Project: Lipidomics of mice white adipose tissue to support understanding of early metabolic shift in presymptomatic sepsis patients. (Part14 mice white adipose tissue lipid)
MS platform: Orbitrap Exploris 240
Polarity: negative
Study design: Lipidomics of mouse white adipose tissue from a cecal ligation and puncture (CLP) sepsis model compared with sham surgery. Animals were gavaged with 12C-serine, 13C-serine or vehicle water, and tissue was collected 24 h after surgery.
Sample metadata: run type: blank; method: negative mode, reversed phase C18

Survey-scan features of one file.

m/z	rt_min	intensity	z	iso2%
462.880	18.55	2.4e4	-	-
461.882	18.55	2.3e4	-	-
208.936	18.55	2.2e4	-	-
431.857	18.56	2.7e4	-	-
355.158	18.56	2.4e4	-	-
727.814	18.56	2.4e4	-	-
399.927	18.56	2.4e4	-	-
297.908	18.56	2.3e4	-	-
385.953	18.56	2.3e4	-	-
441.974	18.56	2.2e4	-	-
604.196	18.57	3.8e4	-	-
293.885	18.57	2.8e4	-	-
706.812	18.57	2.7e4	-	-
427.862	18.57	2.7e4	-	-
583.118	18.58	2.5e4	-	-
383.865	18.58	2.2e4	-	-
652.803	18.61	2.6e4	-	-
342.969	18.61	2.2e4	-	-
478.944	18.61	2.2e4	-	-
385.879	18.62	2.7e4	-	-
385.939	18.62	2.2e4	-	-
320.875	18.63	3.2e4	-	-
252.916	18.63	3.0e4	-	-
530.866	18.63	2.7e4	-	-
232.932	18.63	2.4e4	-	-
225.798	18.63	2.3e4	-	-
619.224	18.64	3.1e4	-	-
382.131	18.64	2.6e4	-	-
598.854	18.64	2.4e4	-	-
226.978	18.64	2.3e4	-	-
327.180	18.65	2.8e4	-	-
589.842	18.65	2.7e4	-	-
584.816	18.66	2.6e4	-	-
253.965	18.66	2.4e4	-	-
259.897	18.67	2.7e4	-	-
597.135	18.67	2.5e4	-	-
639.857	18.67	2.4e4	-	-
644.852	18.68	2.3e4	-	-
490.823	18.68	2.3e4	-	-
521.854	18.68	2.2e4	-	-
